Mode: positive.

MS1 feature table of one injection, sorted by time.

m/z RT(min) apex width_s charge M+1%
139.990 10.08 3.1e1 4 - -
112.967 10.08 2.4e1 3 - -
102.091 10.09 1.5e1 7 - -
154.998 10.10 4.0e1 6 - -
110.020 10.10 3.5e1 24 - -
201.011 10.10 2.1e1 4 - -
130.012 10.10 1.1e1 6 - -
115.965 10.11 2.8e1 4 - -
135.119 10.11 1.1e1 3 - -
460.272 10.11 2.3e1 4 - -
184.989 10.11 1.9e1 3 - -
113.018 10.12 1.7e1 6 - -
158.003 10.16 1.7e1 4 - -
112.519 10.16 1.5e1 11 - -
182.986 10.16 3.3e1 5 - -
159.970 10.17 1.2e1 5 - -
155.001 10.18 3.0e1 13 - -
143.963 10.18 2.2e1 11 - -
100.015 10.18 1.0e1 5 - -
113.019 10.19 1.4e1 8 - -
139.993 10.20 3.0e1 11 - -
100.511 10.21 3.4e1 24 - -
184.988 10.21 2.2e1 6 - -
346.301 10.23 2.9e1 6 - -
201.011 10.23 2.3e1 6 - -
258.895 10.23 1.6e1 3 - -
186.964 10.24 3.2e1 3 - -
661.394 10.24 1.4e1 2 - -
730.790 10.25 1.9e1 7 - -
102.094 10.25 1.6e1 7 - -
1044.038 10.25 1.3e1 7 - -
286.125 10.25 1.2e1 5 - -
678.382 10.26 2.9e1 6 - -
336.266 10.26 2.8e1 3 - -
111.523 10.26 1.6e1 4 - -
569.244 10.27 3.9e1 12 1 33
696.416 10.27 3.3e1 4 - -
731.796 10.27 2.0e1 3 - -
279.230 10.27 1.2e1 4 - -
673.315 10.27 1.0e1 3 - -
812.198 10.27 1.0e1 5 - -
707.332 10.27 2.3e1 4 - -
1043.512 10.27 2.2e1 3 - -
573.240 10.27 1.7e1 7 - -
135.119 10.27 1.5e1 6 - -
393.614 10.27 1.0e1 5 - -
568.247 10.28 2.6e1 4 - -
779.301 10.28 1.9e1 11 - -
499.333 10.28 1.2e1 4 - -
229.149 10.28 1.1e1 3 - -
732.300 10.29 4.5e1 4 - -
741.292 10.29 1.7e1 6 - -
615.310 10.29 1.7e1 5 - -
156.971 10.29 1.6e1 2 - -
1406.668 10.29 1.1e1 9 - -
117.966 10.29 1.0e1 2 - -
112.964 10.31 1.6e1 7 - -
813.212 10.31 1.6e1 4 - -
115.967 10.32 2.3e1 17 - -
241.887 10.32 2.2e1 6 - -
474.259 10.32 1.5e1 3 - -
706.837 10.33 4.2e1 6 - -
182.985 10.33 2.8e1 5 - -
285.127 10.33 2.1e1 6 - -
141.003 10.33 1.0e1 6 - -
114.075 10.33 1.0e1 8 - -
365.654 10.33 1.8e1 12 - -
243.885 10.34 1.3e1 4 - -
336.267 10.35 2.8e1 8 - -
732.309 10.36 4.6e1 6 - -
704.845 10.36 4.2e1 5 - -
243.217 10.36 3.2e1 11 - -
390.332 10.36 1.7e1 7 - -
715.355 10.36 1.4e1 2 - -
158.011 10.37 1.3e1 5 - -
734.304 10.37 1.2e1 4 - -
453.244 10.38 1.1e1 6 - -
142.969 10.38 1.0e1 4 - -
515.323 10.38 5.8e1 6 - -
705.840 10.38 4.9e1 5 - -
100.016 10.38 1.4e1 7 - -
708.435 10.39 2.8e1 3 - -
1044.024 10.39 1.8e1 4 - -
615.297 10.39 1.6e1 4 - -
741.278 10.39 1.3e1 5 - -
112.522 10.39 1.0e1 4 - -
262.226 10.40 2.3e1 4 - -
155.002 10.41 2.6e1 4 - -
478.291 10.42 1.8e1 6 - -
243.890 10.42 1.1e1 6 - -
169.982 10.43 1.0e1 4 - -
100.509 10.45 3.1e1 5 - -
412.218 10.45 2.1e1 3 - -
277.622 10.45 1.2e1 5 - -
139.991 10.47 2.8e1 13 - -
201.012 10.47 2.5e1 7 - -
111.984 10.47 1.6e1 4 - -
100.511 10.49 3.1e1 7 - -
141.001 10.49 1.3e1 3 - -
452.242 10.50 2.5e1 4 - -
159.969 10.50 1.1e1 3 - -
677.392 10.51 1.6e1 3 - -
112.519 10.52 1.4e1 12 - -
261.229 10.53 5.3e1 5 - -
623.235 10.53 1.0e1 3 - -
497.313 10.54 2.9e1 5 - -
287.625 10.54 1.7e1 4 - -
705.844 10.54 1.7e1 4 - -
704.845 10.55 1.9e1 4 - -
540.307 10.55 1.4e1 5 - -
625.815 10.55 1.2e1 5 - -
142.970 10.55 1.1e1 6 - -
367.152 10.56 6.1e1 12 - -
700.364 10.56 3.7e1 10 - -
492.281 10.57 4.1e1 3 - -
515.322 10.57 2.7e1 9 - -
241.891 10.57 2.3e1 5 - -
617.251 10.57 1.9e1 4 - -
480.317 10.57 1.1e1 2 - -
700.376 10.58 4.4e1 8 - -
569.247 10.59 1.5e1 7 - -
595.286 10.60 4.4e1 4 - -
368.157 10.60 3.3e1 7 - -
696.394 10.60 2.2e1 5 - -
701.366 10.60 2.1e1 8 - -
111.981 10.60 1.7e1 8 - -
201.015 10.60 2.0e1 4 - -
596.300 10.60 1.3e1 5 - -
112.964 10.60 1.2e1 9 - -
258.901 10.60 1.1e1 6 - -
114.969 10.60 1.1e1 3 - -
731.290 10.61 5.7e1 3 - -
309.207 10.61 1.3e1 6 - -
114.082 10.61 1.1e1 4 - -
477.285 10.63 4.6e1 5 - -
336.268 10.63 2.9e1 4 - -
115.966 10.63 2.7e1 14 - -
102.095 10.64 1.2e1 4 - -
577.278 10.65 3.1e1 5 - -
704.822 10.65 1.4e1 3 - -
498.311 10.65 1.0e1 5 - -
261.228 10.65 5.5e1 6 - -
515.320 10.65 2.9e1 4 - -
705.839 10.65 1.7e1 3 - -
732.283 10.66 3.2e1 5 - -
705.350 10.66 2.8e1 9 - -
366.150 10.66 2.6e1 13 - -
596.289 10.66 1.3e1 3 - -
165.986 10.66 1.2e1 4 - -
368.151 10.67 3.3e1 11 - -
184.987 10.67 2.8e1 2 - -
677.362 10.67 1.5e1 3 - -
111.986 10.68 1.6e1 8 - -
492.274 10.70 1.9e1 6 - -
143.958 10.70 1.7e1 5 - -
100.014 10.70 1.1e1 4 - -
649.193 10.71 1.2e1 7 - -
102.091 10.71 1.4e1 7 - -
595.295 10.72 5.0e1 3 - -
113.017 10.76 1.5e1 4 - -
110.020 10.77 3.9e1 138 - -
130.969 10.77 2.9e1 19 - -
159.968 10.79 1.7e1 6 - -
243.891 10.79 1.1e1 4 - -
241.888 10.80 2.6e1 6 - -
520.306 10.81 3.8e1 7 - -
112.519 10.81 1.9e1 7 - -
101.075 10.81 1.1e1 6 - -
154.998 10.82 3.5e1 19 - -
111.522 10.82 2.7e1 27 - -
102.088 10.82 1.1e1 4 - -
139.992 10.82 3.5e1 19 - -
1046.542 10.83 1.8e1 11 - -
115.969 10.84 2.7e1 32 - -
182.988 10.87 2.6e1 5 - -
169.988 10.87 1.5e1 5 - -
101.071 10.91 1.1e1 8 - -
185.989 10.92 1.5e1 12 - -
143.962 10.93 3.4e1 10 - -
114.972 10.93 1.1e1 10 - -
144.975 10.93 1.0e1 4 - -
241.889 10.95 3.2e1 8 - -
113.018 10.95 1.5e1 8 - -
102.092 10.95 1.0e1 3 - -
1016.547 10.96 2.4e1 12 - -
114.978 10.98 1.0e1 5 - -
182.979 10.99 2.7e1 3 - -
158.967 11.00 5.2e1 6 - -
353.144 11.00 1.2e1 2 - -
117.961 11.01 1.2e1 6 - -
113.013 11.02 1.5e1 5 - -
355.285 11.02 1.5e1 4 - -
159.972 11.02 1.2e1 12 - -
128.955 11.03 3.6e1 50 - -
351.151 11.03 2.3e1 4 - -
149.140 11.03 1.3e1 3 - -
331.134 11.04 1.8e1 7 - -
263.243 11.04 1.1e1 5 - -
114.077 11.04 1.0e1 9 - -
368.159 11.04 1.3e1 7 1 35
158.008 11.06 1.4e1 11 - -
113.018 11.07 1.6e1 4 - -
143.964 11.08 2.7e1 15 - -
661.378 11.08 1.5e1 6 - -
430.898 11.08 1.0e1 4 - -
130.968 11.10 2.4e1 3 - -
165.989 11.11 1.0e1 4 - -
307.192 11.12 1.3e1 4 - -
355.299 11.12 1.2e1 5 - -
223.994 11.12 1.0e1 5 - -
562.199 11.13 1.4e1 4 - -
130.010 11.13 1.2e1 3 - -
461.206 11.14 1.6e1 4 - -
113.015 11.15 1.4e1 4 - -
488.258 11.15 3.7e1 10 - -
102.093 11.15 1.4e1 4 - -
368.151 11.15 1.2e1 5 - -
560.179 11.17 2.6e1 6 - -
243.888 11.17 1.0e1 8 - -
184.989 11.18 2.4e1 14 - -
117.964 11.20 1.3e1 5 - -
620.277 11.20 1.1e1 5 - -
559.184 11.20 6.0e1 13 - -
287.634 11.20 2.6e1 5 - -
469.129 11.20 2.5e1 8 - -
1025.600 11.20 2.1e1 7 - -
461.199 11.20 1.5e1 4 - -
466.127 11.20 1.2e1 4 - -
110.018 11.21 2.9e1 4 - -
1062.435 11.21 1.6e1 9 - -
140.998 11.21 1.5e1 3 - -
100.012 11.21 1.2e1 16 - -
982.550 11.22 6.0e1 9 1 67
561.179 11.22 5.7e1 11 - -
1009.514 11.22 5.5e1 9 1 52
281.090 11.22 1.7e1 4 - -
991.514 11.22 1.0e1 5 - -
452.254 11.23 5.6e1 3 - -
282.092 11.23 1.1e1 3 - -
527.247 11.24 5.5e1 5 - -
281.096 11.24 1.7e1 5 - -
998.617 11.26 1.7e1 3 - -
335.174 11.26 1.7e1 5 - -
460.297 11.26 1.2e1 3 - -
412.218 11.27 3.4e1 10 - -
130.968 11.27 2.1e1 6 - -
440.287 11.27 2.0e1 4 - -
568.247 11.28 4.2e1 3 - -
992.616 11.28 2.1e1 3 - -
101.075 11.28 1.3e1 15 - -
115.967 11.30 2.3e1 9 - -
158.008 11.30 1.2e1 3 - -
619.265 11.31 3.8e1 11 1 50
636.205 11.31 2.8e1 5 - -
573.237 11.31 1.3e1 5 - -
570.241 11.31 1.3e1 4 - -
288.635 11.31 3.0e1 7 - -
569.253 11.31 2.5e1 5 - -
499.340 11.31 1.3e1 3 - -
289.133 11.31 1.0e1 7 - -
452.245 11.32 5.1e1 13 - -
139.990 11.32 3.6e1 4 - -
637.198 11.32 3.3e1 5 - -
182.983 11.32 2.8e1 5 - -
545.798 11.32 2.2e1 5 - -
571.248 11.32 2.0e1 5 - -
482.325 11.33 3.0e1 4 - -
578.206 11.33 1.3e1 3 - -
542.319 11.34 3.7e1 6 - -
545.786 11.34 2.9e1 5 - -
130.972 11.34 2.3e1 3 - -
511.289 11.34 1.8e1 5 - -
113.017 11.34 1.4e1 8 - -
279.231 11.35 1.8e1 6 - -
569.246 11.37 3.1e1 5 - -
601.270 11.37 2.4e1 7 - -
543.779 11.37 1.5e1 4 - -
581.284 11.37 4.3e1 8 - -
636.212 11.37 4.1e1 6 - -
533.362 11.37 3.0e1 4 - -
201.008 11.38 1.1e1 4 - -
101.512 11.38 1.0e1 6 - -
637.209 11.39 4.9e1 9 1 48
596.316 11.39 4.4e1 11 - -
406.189 11.39 1.6e1 5 - -
142.992 11.39 1.2e1 4 - -
993.602 11.39 1.1e1 4 - -
568.239 11.41 4.5e1 5 - -
1036.614 11.41 1.3e1 5 - -
159.969 11.41 1.0e1 5 - -
546.371 11.42 3.8e1 5 - -
141.000 11.42 2.2e1 7 - -
406.180 11.42 1.9e1 3 - -
158.964 11.42 4.7e1 13 - -
482.327 11.42 3.4e1 7 - -
111.522 11.42 3.1e1 42 - -
143.963 11.42 2.8e1 9 - -
571.249 11.44 2.1e1 5 - -
101.069 11.45 1.3e1 8 - -
337.276 11.46 6.0e1 9 - -
130.971 11.46 1.9e1 18 - -
275.208 11.47 2.3e1 12 - -
559.186 11.47 1.6e1 5 - -
142.962 11.47 1.0e1 5 - -
113.016 11.48 2.1e1 9 - -
112.520 11.48 1.9e1 16 - -
100.014 11.48 1.2e1 7 - -
139.992 11.48 4.1e1 12 - -
287.632 11.48 2.3e1 2 - -
505.267 11.49 2.8e1 4 - -
115.964 11.49 2.1e1 5 - -
1028.560 11.49 1.3e1 5 - -
111.986 11.50 1.1e1 4 - -
1011.519 11.50 1.0e1 2 - -
412.217 11.51 2.3e1 10 - -
113.019 11.51 2.2e1 3 - -
559.192 11.52 2.2e1 5 - -
490.274 11.52 1.8e1 4 - -
287.640 11.53 2.6e1 3 - -
460.290 11.53 2.4e1 5 - -
984.554 11.53 2.3e1 5 - -
561.392 11.53 1.8e1 2 - -
201.010 11.53 1.4e1 4 - -
300.982 11.53 1.3e1 5 - -
574.264 11.53 1.0e1 4 - -
140.963 11.53 1.0e1 7 - -
471.159 11.53 2.8e1 4 - -
128.952 11.53 2.2e1 4 - -
423.290 11.53 2.1e1 2 - -
263.239 11.53 1.4e1 5 - -
156.986 11.53 1.2e1 3 - -
259.212 11.54 2.5e1 8 - -
155.002 11.54 2.4e1 4 - -
229.148 11.54 1.0e1 9 - -
288.634 11.55 1.7e1 10 - -
562.194 11.55 1.5e1 5 - -
1024.612 11.55 1.3e1 4 - -
186.961 11.56 2.5e1 6 - -
540.766 11.56 1.3e1 6 - -
617.274 11.56 1.1e1 4 - -
405.270 11.56 1.1e1 6 - -
413.225 11.57 1.2e1 5 - -
112.966 11.57 1.2e1 7 - -
184.991 11.58 2.8e1 8 - -
539.754 11.58 1.1e1 6 - -
571.249 11.58 2.3e1 10 - -
259.216 11.58 1.9e1 3 - -
309.038 11.58 1.8e1 4 - -
100.013 11.58 1.6e1 12 - -
282.099 11.58 1.6e1 5 - -
467.140 11.58 1.0e1 3 - -
538.299 11.59 4.6e1 7 - -
452.252 11.59 3.9e1 4 - -
561.196 11.59 3.8e1 6 - -
529.266 11.59 3.7e1 7 - -
158.965 11.60 4.3e1 4 - -
560.188 11.60 3.2e1 11 - -
286.131 11.60 2.1e1 8 2 38
309.211 11.60 1.9e1 4 - -
471.252 11.61 3.7e1 3 - -
243.220 11.61 2.0e1 7 - -
632.194 11.61 1.0e1 4 - -
568.243 11.64 4.4e1 7 - -
143.961 11.64 2.7e1 6 - -
515.328 11.64 1.8e1 4 - -
185.990 11.64 1.3e1 5 - -
113.967 11.65 6.0e1 43 - -
533.363 11.65 2.4e1 5 - -
140.997 11.65 2.3e1 11 - -
139.991 11.66 3.8e1 4 - -
497.322 11.66 2.9e1 5 - -
113.022 11.66 1.6e1 8 - -
610.246 11.66 1.6e1 4 - -
101.070 11.66 1.1e1 3 - -
580.291 11.68 3.1e1 6 - -
165.989 11.69 1.0e1 4 - -
636.208 11.69 1.0e1 5 - -
156.986 11.69 1.6e1 4 - -
243.899 11.69 1.1e1 3 - -
271.066 11.70 1.4e1 4 - -
241.891 11.72 2.0e1 5 - -
619.300 11.74 2.0e1 4 - -
130.971 11.75 1.9e1 18 - -
113.015 11.75 1.3e1 5 - -
143.966 11.75 3.4e1 4 - -
185.994 11.76 1.2e1 5 - -
1103.816 11.78 1.2e1 5 - -
598.315 11.79 3.9e1 10 1 23
159.975 11.79 1.3e1 6 - -
117.963 11.79 1.3e1 12 - -
223.992 11.80 2.0e1 3 - -
653.234 11.80 2.0e1 4 - -
184.990 11.81 3.8e1 7 - -
113.019 11.81 1.8e1 6 - -
280.244 11.82 4.5e1 4 - -
145.957 11.82 1.8e1 8 - -
101.074 11.82 1.1e1 4 - -
128.954 11.83 2.5e1 14 - -
201.014 11.83 1.7e1 14 - -
158.967 11.84 5.2e1 33 - -
